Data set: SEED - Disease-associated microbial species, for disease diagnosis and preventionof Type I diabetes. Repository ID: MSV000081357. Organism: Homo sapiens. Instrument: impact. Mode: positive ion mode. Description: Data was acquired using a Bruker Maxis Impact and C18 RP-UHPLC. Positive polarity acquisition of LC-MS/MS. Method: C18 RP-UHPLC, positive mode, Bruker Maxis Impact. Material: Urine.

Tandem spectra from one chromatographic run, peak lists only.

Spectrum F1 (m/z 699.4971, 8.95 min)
top [>50%]: 699.4976. low [<5%]: 117.0942, 175.1379, 226.9571, 337.1153, 389.2650, 447.3051, 505.3461, 679.4853, 696.1186, 696.4680, 697.4800, 697.9805.

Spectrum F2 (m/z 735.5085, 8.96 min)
top [>50%]: 735.5087. high [20-50%]: 699.4987, 700.0005, 700.4996. mid [5-20%]: 337.1123, 733.5618. low [<5%]: 87.0472, 117.0953, 131.0737, 423.3358, 447.2993, 621.4396, 699.4020, 701.0016, 713.8143, 732.4665, 732.5311, 732.6335, 732.9938, 733.4358, 733.5049.

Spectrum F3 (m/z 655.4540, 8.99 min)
top [>50%]: 338.1190, 655.4508. high [20-50%]: 337.1145. mid [5-20%]: 339.1189, 632.4507, 652.4393, 652.9500, 653.4577, 653.9478. low [<5%]: 305.1687, 311.3044, 327.1837, 632.9502, 633.4708, 634.7612, 635.4208, 635.7702, 651.7493, 652.0847, 652.7781, 653.0942, 653.3363.

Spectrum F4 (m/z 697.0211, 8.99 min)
top [>50%]: 117.0931, 175.1390, 331.2184, 365.1480, 447.3009, 563.3917, 621.4327, 693.4722, 694.4697, 695.4869. high [20-50%]: 186.1297, 313.2086, 349.1973, 389.2651, 505.3470, 506.3506, 564.4040, 637.3895, 679.4816, 680.4916, 693.5236, 694.1320.

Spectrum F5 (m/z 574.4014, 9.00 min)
top [>50%]: 574.4053. high [20-50%]: 571.4326, 572.4372. mid [5-20%]: 261.1173, 279.2390, 337.1143, 365.1448, 572.0510, 572.3918, 572.4915, 572.7194. low [<5%]: 539.3843, 572.8986.

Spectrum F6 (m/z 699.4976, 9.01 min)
top [>50%]: 699.4980. low [<5%]: 117.0944, 175.1390, 447.3049, 505.3487, 563.3928, 621.4384.

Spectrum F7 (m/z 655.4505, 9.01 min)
top [>50%]: 337.1145, 338.1187, 655.4510. mid [5-20%]: 339.1190, 632.4496, 632.9473, 652.0891, 652.4460, 653.4529. low [<5%]: 87.0457, 145.1039, 305.1631, 454.3078, 619.4487, 620.9310, 630.7649, 635.4341, 635.7689, 652.7573, 652.9471, 653.3795, 653.6019.

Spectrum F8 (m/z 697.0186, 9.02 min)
top [>50%]: 117.0949, 175.1386, 389.2637, 447.3060, 505.3512, 563.3885, 679.4774, 693.4800, 694.4789, 695.4903. high [20-50%]: 157.1085, 157.1250, 186.1322, 215.1534, 233.1795, 313.2086, 331.2163, 365.1521, 448.3123, 621.4355, 637.3834. mid [5-20%]: 99.0840.

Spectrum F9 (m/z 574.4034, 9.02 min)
top [>50%]: 571.4405, 574.4083. high [20-50%]: 337.1142, 572.4028, 572.4421. mid [5-20%]: 261.1176, 262.1191, 338.1201, 365.1448, 571.3489, 572.0541, 572.7251. low [<5%]: 105.0761, 159.1162, 209.1580, 240.9278.

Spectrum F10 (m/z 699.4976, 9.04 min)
top [>50%]: 699.4977. low [<5%]: 117.0946, 175.1387, 365.1483, 389.2633, 447.3041, 505.3503, 563.3969.

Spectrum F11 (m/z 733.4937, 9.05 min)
top [>50%]: 699.4990, 699.9995. high [20-50%]: 700.5033. mid [5-20%]: 414.3117, 415.3171, 698.4918, 698.9851, 699.9399, 700.9993, 701.5122, 730.1396, 730.5205, 730.9944, 731.4897, 731.5455. low [<5%]: 189.1170, 339.2725, 707.4774, 707.9835, 729.8062, 730.0270, 730.8130.

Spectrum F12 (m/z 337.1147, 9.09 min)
top [>50%]: 337.1140. mid [5-20%]: 335.1930. low [<5%]: 298.3167.

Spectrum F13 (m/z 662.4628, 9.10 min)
top [>50%]: 662.4596. mid [5-20%]: 639.4191, 639.7518, 658.9495, 659.4541, 659.5212, 660.5226. low [<5%]: 101.0634, 320.8723, 337.1154, 365.1418, 640.0997, 640.7717, 659.7625, 659.9472, 660.4203, 660.4565.

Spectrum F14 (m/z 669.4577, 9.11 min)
top [>50%]: 667.5131, 669.4539. mid [5-20%]: 141.1660, 337.1163, 365.1354, 422.8328, 599.4460, 600.4491, 646.7538, 650.4456, 666.2275, 666.4482, 666.5140, 666.7175, 666.9606.

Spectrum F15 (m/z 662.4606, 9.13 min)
top [>50%]: 662.4606. mid [5-20%]: 131.0747, 337.1139, 639.4279, 639.7653, 640.0988, 640.4456, 658.9506, 659.4510, 659.5225, 659.7728, 659.9500, 660.4766, 660.5405. low [<5%]: 101.0616, 226.9592, 365.1511, 599.4490, 660.4083.

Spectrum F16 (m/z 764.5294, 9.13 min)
top [>50%]: 764.5299. high [20-50%]: 728.5186, 729.0226. mid [5-20%]: 729.5197, 762.1797, 762.5140, 762.8455. low [<5%]: 131.0736, 133.0874, 337.1135, 488.3098, 699.4883, 728.4111, 728.9581, 729.2706, 730.0257, 730.5279, 761.4138, 761.5116, 761.5936, 761.8390, 762.5822.

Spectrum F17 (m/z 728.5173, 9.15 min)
top [>50%]: 728.5195. high [20-50%]: 725.5173, 725.8536. mid [5-20%]: 726.1874, 726.5231. low [<5%]: 117.0941, 175.1373, 233.1786, 365.1462, 389.2620, 447.3029, 505.3426, 563.3941, 679.4776, 699.5039, 724.4838, 724.9917, 725.9460, 725.9952, 726.6497, 726.8556.

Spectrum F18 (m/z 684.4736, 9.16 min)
top [>50%]: 684.4725. mid [5-20%]: 337.1131, 366.1502, 661.4720, 680.9625, 681.4660. low [<5%]: 115.0774, 338.1161, 339.1245, 355.2744, 365.1436, 367.1531, 661.9639, 662.4719, 680.4700, 681.5786, 681.9681, 682.4626, 682.5004, 682.5445, 682.5750, 682.9623.

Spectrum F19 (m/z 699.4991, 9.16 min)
top [>50%]: 699.4965. mid [5-20%]: 117.0944, 226.9577, 337.1112, 696.4790, 696.9630, 697.4839, 697.9588. low [<5%]: 158.9684, 365.1509, 644.0334, 662.4577, 674.4636, 679.4802.

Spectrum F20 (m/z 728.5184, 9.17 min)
top [>50%]: 728.5193. mid [5-20%]: 725.5180, 725.8538, 726.1878. low [<5%]: 117.0946, 175.1392, 389.2599, 447.3041, 505.3529, 724.9919, 725.9908, 726.5220, 726.8535.

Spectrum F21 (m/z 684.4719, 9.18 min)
top [>50%]: 684.4718. mid [5-20%]: 680.9644, 681.4658. low [<5%]: 337.1173, 338.1236, 339.1211, 357.2859, 365.1430, 366.1474, 367.1558, 368.1548, 425.3780, 618.5229, 661.4640, 661.9680, 679.4716, 680.4178, 681.5406, 681.7667, 681.9629, 682.4602, 682.5229.

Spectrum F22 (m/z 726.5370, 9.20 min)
top [>50%]: 117.0942, 389.2603, 723.4106, 724.4848, 724.9892. high [20-50%]: 157.1266, 175.1378, 186.1284, 233.1801, 313.2077, 337.1128, 447.3049, 505.3473, 563.3909, 621.4356, 679.4803, 723.4984, 724.4182. mid [5-20%]: 448.3103, 622.4341.

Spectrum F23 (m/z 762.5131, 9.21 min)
top [>50%]: 728.5186, 729.0197, 729.5227. mid [5-20%]: 730.0234, 759.5329, 759.5705, 762.5108. low [<5%]: 117.0927, 216.9291, 337.1140, 445.2408, 717.5272, 727.4585, 727.5111, 728.0187, 730.5289, 736.5123, 736.9952, 759.0133, 759.9958, 760.5377, 760.5815.

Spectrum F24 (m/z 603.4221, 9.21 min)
top [>50%]: 603.4266. mid [5-20%]: 131.0761, 365.1472, 580.7277, 600.4255, 600.4738, 601.4221, 601.4788, 601.7295. low [<5%]: 581.0590.

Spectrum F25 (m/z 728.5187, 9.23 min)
top [>50%]: 728.5192. mid [5-20%]: 725.5184, 725.8531, 726.1874. low [<5%]: 117.0956, 175.1392, 337.1141, 389.2635, 447.3048, 505.3468, 726.5240, 726.8544.

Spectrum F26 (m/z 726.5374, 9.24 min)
top [>50%]: 117.0938, 337.1150, 389.2636, 447.3036, 505.3493, 563.3909, 621.4359, 679.4761, 723.4155, 724.4820, 724.9865. high [20-50%]: 157.1088, 175.1392, 186.1315, 233.1831, 331.2181, 371.2514, 438.3019, 496.3440, 506.3566, 723.5267, 724.8156.

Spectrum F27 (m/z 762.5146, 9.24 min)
top [>50%]: 728.5175, 729.0234. high [20-50%]: 729.5224. mid [5-20%]: 337.1153, 728.0067, 730.0231, 759.5173, 759.5735. low [<5%]: 158.9700, 175.1381, 226.9554, 338.1227, 445.2379, 715.5007, 718.4905, 727.5123, 728.8884, 730.5295, 737.0022, 759.0469, 760.0051, 760.5350.

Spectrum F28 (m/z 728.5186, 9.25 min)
top [>50%]: 728.5186. mid [5-20%]: 725.5182, 725.8521, 726.1870. low [<5%]: 337.1147, 389.2616, 447.3064, 505.3500, 726.5237, 726.8574.

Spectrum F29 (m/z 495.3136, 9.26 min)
top [>50%]: 495.3150. mid [5-20%]: 90.9785, 158.9702, 226.9560, 400.8587, 493.3464, 493.6725. low [<5%]: 288.9406, 337.1162, 492.4704, 493.4034.

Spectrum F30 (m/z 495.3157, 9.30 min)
top [>50%]: 495.3142. mid [5-20%]: 158.9691. low [<5%]: 90.9778, 226.9615, 492.4732, 493.3358.

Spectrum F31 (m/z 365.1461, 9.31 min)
top [>50%]: 365.1463. high [20-50%]: 90.9800. mid [5-20%]: 158.9684, 226.9602, 243.1068, 300.8903.

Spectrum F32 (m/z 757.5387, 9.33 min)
top [>50%]: 757.5403. low [<5%]: 186.1281, 226.9545, 445.2479, 447.2993, 505.3484, 563.3948, 621.4360, 691.5159, 727.5171, 728.0156, 728.5090, 729.0218, 737.4792, 737.8231, 753.8370, 754.0143, 754.5204, 755.0117, 755.3917, 755.5246, 755.5807.

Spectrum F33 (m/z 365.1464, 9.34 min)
top [>50%]: 365.1456. high [20-50%]: 90.9782, 158.9673. mid [5-20%]: 184.8968, 226.9559. low [<5%]: 161.0222, 243.1055.

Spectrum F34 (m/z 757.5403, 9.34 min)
top [>50%]: 757.5390. low [<5%]: 117.0940, 175.1373, 186.1281, 389.2623, 445.2473, 447.3040, 505.3481, 563.3985, 621.4323, 727.5062, 737.5039, 737.8349, 754.5131, 754.5657, 755.0259, 755.5167, 755.5795.

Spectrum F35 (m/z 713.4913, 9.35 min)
top [>50%]: 713.4935. low [<5%]: 87.0463, 117.0932, 409.2886, 414.3202, 438.2970, 447.3063, 505.3478, 563.3973, 621.4376, 643.5377, 688.8039, 689.1376, 689.4739, 690.4819, 690.9956, 710.1356, 710.4652, 710.5457, 711.1265, 711.5045, 711.5584.

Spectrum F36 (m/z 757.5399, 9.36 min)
top [>50%]: 757.5405. low [<5%]: 117.0945, 175.1386, 389.2660, 447.3057, 505.3508, 563.3923, 621.4361, 679.4749, 737.5160, 755.5246, 755.5801.

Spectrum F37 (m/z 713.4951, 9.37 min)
top [>50%]: 713.4950. low [<5%]: 87.0468, 108.0890, 399.2247, 409.7845, 414.3116, 438.3088, 447.3004, 505.3444, 643.5446, 644.5529, 688.8048, 689.1345, 689.4775, 690.4829, 690.9972, 709.9802, 710.4749, 710.5408, 711.0121, 711.4329, 711.5544.

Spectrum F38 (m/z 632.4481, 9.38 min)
top [>50%]: 632.4465. high [20-50%]: 629.4257, 630.0969, 630.4362, 630.7676. mid [5-20%]: 158.9676, 226.9576, 629.7623. low [<5%]: 90.9797, 233.0818, 322.8790, 607.7319, 610.7410, 611.0820, 611.4080, 628.9284, 629.1730, 629.5202.

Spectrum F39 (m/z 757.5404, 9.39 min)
top [>50%]: 757.5408. low [<5%]: 117.0937, 186.1302, 389.2652, 447.3069, 505.3463, 563.3916.

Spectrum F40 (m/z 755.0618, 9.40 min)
top [>50%]: 447.3048, 752.1736, 752.5106, 752.8479. high [20-50%]: 117.0952, 157.1094, 175.1391, 186.1310, 233.1836, 313.2079, 389.2640, 505.3487, 563.3953, 621.4371, 679.4825, 737.5227, 751.5089, 751.8389, 753.1790, 753.5087. mid [5-20%]: 157.1261, 331.2202.

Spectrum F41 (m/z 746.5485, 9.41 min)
top [>50%]: 725.5195, 725.8522. high [20-50%]: 117.0948, 175.1376, 447.3060, 505.3477, 563.3943, 621.4339, 726.1876, 726.5210. mid [5-20%]: 157.1092, 186.1301, 233.1824, 313.2100, 331.2199, 389.2592, 679.4849, 722.8280, 723.1572, 737.5274, 743.5233, 744.5145.

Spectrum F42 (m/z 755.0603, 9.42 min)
top [>50%]: 389.2633, 447.3066, 752.1725, 752.5173, 752.8449. high [20-50%]: 117.0941, 157.1091, 175.1376, 186.1294, 233.1813, 505.3496, 563.3922, 621.4329, 679.4770, 680.4820, 737.5199, 751.5192, 751.8405, 753.1830, 753.4910. mid [5-20%]: 157.1261, 564.3889.

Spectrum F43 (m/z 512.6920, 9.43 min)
top [>50%]: 512.6910. mid [5-20%]: 90.9802, 509.3719.

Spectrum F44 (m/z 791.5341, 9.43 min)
top [>50%]: 757.5406, 758.0425, 758.5447. mid [5-20%]: 759.0452, 759.5451. low [<5%]: 108.0893, 756.5314, 757.0359, 757.3741, 757.8735, 758.1836, 760.0525, 766.8558, 767.1842, 767.5265, 787.5480, 788.0475, 788.5527, 789.5331, 789.5846, 791.5408.

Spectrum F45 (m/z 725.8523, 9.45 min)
top [>50%]: 725.8520. mid [5-20%]: 722.8234, 723.1573, 723.4959. low [<5%]: 117.0946, 186.1314, 380.2574, 389.2610, 409.2787, 438.3010, 438.8019, 447.3063, 467.3198, 496.3435, 525.3702, 563.3850, 583.4127, 679.4711, 722.1567, 722.4861, 723.8267, 724.1570.

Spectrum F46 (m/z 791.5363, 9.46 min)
top [>50%]: 757.5376, 758.0408. high [20-50%]: 758.5417. mid [5-20%]: 756.5361, 759.0444. low [<5%]: 737.8315, 757.0364, 759.5388, 766.8503, 767.1781, 767.5197, 768.5244, 771.5352, 787.5593, 787.9487, 788.0544, 788.5474, 788.8917, 789.4752, 789.5222, 789.5742, 791.5352.

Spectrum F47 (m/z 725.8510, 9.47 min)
top [>50%]: 725.8513. mid [5-20%]: 722.8231, 723.1569, 723.4935. low [<5%]: 157.1073, 380.2530, 389.2608, 409.2795, 409.7776, 438.3004, 447.3032, 467.3198, 496.3453, 496.8435, 525.3687, 554.3895, 563.3905, 679.4750, 722.1523, 722.4923, 723.8256, 724.1385.

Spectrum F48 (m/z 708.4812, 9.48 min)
top [>50%]: 365.1468, 708.4822. high [20-50%]: 643.5438, 706.5000. mid [5-20%]: 101.0633, 184.0805, 337.1141, 366.1464, 644.5565, 685.4552, 686.1171, 705.2227, 705.4500, 705.4963, 705.9454, 705.9933, 706.1658, 706.8303. low [<5%]: 117.0933, 367.1538, 390.8573, 684.1000.

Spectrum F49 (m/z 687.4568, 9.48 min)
top [>50%]: 687.4582. mid [5-20%]: 117.0951, 131.0759, 617.5279, 618.5426, 629.1160, 663.4489, 663.7864, 664.1205, 664.4510, 669.4527, 683.7996, 683.9370, 684.1315, 684.4707, 684.9945, 685.4630, 685.5386, 685.7826. low [<5%]: 484.7780, 644.7764, 668.5314.

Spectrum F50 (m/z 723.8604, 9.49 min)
top [>50%]: 720.5007, 721.0013, 721.5079. high [20-50%]: 722.0045, 722.1557. mid [5-20%]: 313.2072, 380.2508, 389.2640, 409.2799, 438.3025, 438.8062, 447.3005, 467.3202, 496.3450, 505.3513, 525.3629, 554.3870, 679.4749, 680.4810, 721.4102, 721.9126.

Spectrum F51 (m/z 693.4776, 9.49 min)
top [>50%]: 693.4716. high [20-50%]: 691.4988. mid [5-20%]: 158.9683, 216.9303, 226.9581, 674.4678, 690.4790. low [<5%]: 321.2522, 439.3861, 552.7794, 644.7722, 669.1326, 673.0935, 675.9655, 689.8069, 690.1364, 691.4142.

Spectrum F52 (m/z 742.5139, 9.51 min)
top [>50%]: 742.5155. mid [5-20%]: 725.5225, 739.5899. low [<5%]: 117.0942, 226.9602, 447.3069, 563.3907, 621.4370, 679.4761, 717.1232, 717.8284, 718.4875, 719.5151, 720.5112, 722.8307, 723.1677, 723.5013, 725.8551, 738.5275, 739.4788, 739.5262, 740.5891.

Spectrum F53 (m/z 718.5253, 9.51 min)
top [>50%]: 409.2815, 438.2979, 693.4698, 693.8073, 715.4767, 716.8115. high [20-50%]: 117.0951, 380.2612, 389.2632, 438.8007, 447.3063, 467.3234, 496.3423, 525.3704, 679.4788, 693.1420, 694.1410, 714.8042, 715.1336, 715.5664, 715.8164, 716.4672.

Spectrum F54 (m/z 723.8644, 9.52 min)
top [>50%]: 720.5026, 721.0044. high [20-50%]: 721.5075, 722.0195, 722.1603. mid [5-20%]: 175.1361, 409.2783, 438.3043, 438.8036, 467.3256, 496.3473, 496.8420, 505.3515, 525.3600, 554.3890, 621.4385, 679.4763, 700.1274, 720.1581, 720.8561, 721.4097, 721.9164.

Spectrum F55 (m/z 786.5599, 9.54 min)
top [>50%]: 786.5601. low [<5%]: 117.0937, 175.1365, 186.1300, 215.1554, 365.1473, 389.2626, 447.3079, 505.3474, 563.3875, 621.4321, 679.4773, 717.5214, 718.5258, 737.5198, 756.5279, 757.5383, 758.0377, 783.5297, 783.6116, 784.6204.

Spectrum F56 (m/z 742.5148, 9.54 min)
top [>50%]: 742.5146. mid [5-20%]: 725.5176, 739.5842. low [<5%]: 157.1098, 226.9583, 417.2594, 505.3472, 525.8635, 563.3902, 680.4870, 693.8163, 719.5016, 720.0012, 722.8251, 723.1561, 725.8464, 726.1832, 737.5189, 738.5146, 740.0343, 740.5157, 740.5845.

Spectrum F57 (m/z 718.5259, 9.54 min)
top [>50%]: 438.2994, 467.3215, 496.3422, 693.8086, 694.1455, 716.8082, 718.5210. high [20-50%]: 117.0940, 175.1423, 233.1823, 351.2333, 389.2608, 409.2828, 447.3025, 505.3471, 525.3645, 554.3874, 693.4756, 694.4733, 715.1338, 716.4889, 716.7432.

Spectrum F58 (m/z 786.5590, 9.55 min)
top [>50%]: 786.5599. low [<5%]: 117.0941, 157.1089, 175.1369, 365.1470, 389.2617, 447.3028, 505.3456, 563.3851, 621.4324, 679.4786, 717.5200, 718.5240, 783.6212, 784.6161.

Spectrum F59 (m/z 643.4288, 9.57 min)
top [>50%]: 643.4261. high [20-50%]: 640.4462, 641.4276. mid [5-20%]: 224.0725, 390.8601, 619.4236, 619.7540, 620.0892, 620.4288, 639.4682, 639.9028, 640.1127, 640.1736, 640.5526, 640.6278, 640.9464, 641.1175, 641.5154, 641.6314, 641.7545.

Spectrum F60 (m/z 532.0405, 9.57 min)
top [>50%]: 532.0396. mid [5-20%]: 90.9783, 158.9704, 529.3892, 530.3882. low [<5%]: 337.1105, 529.3360.
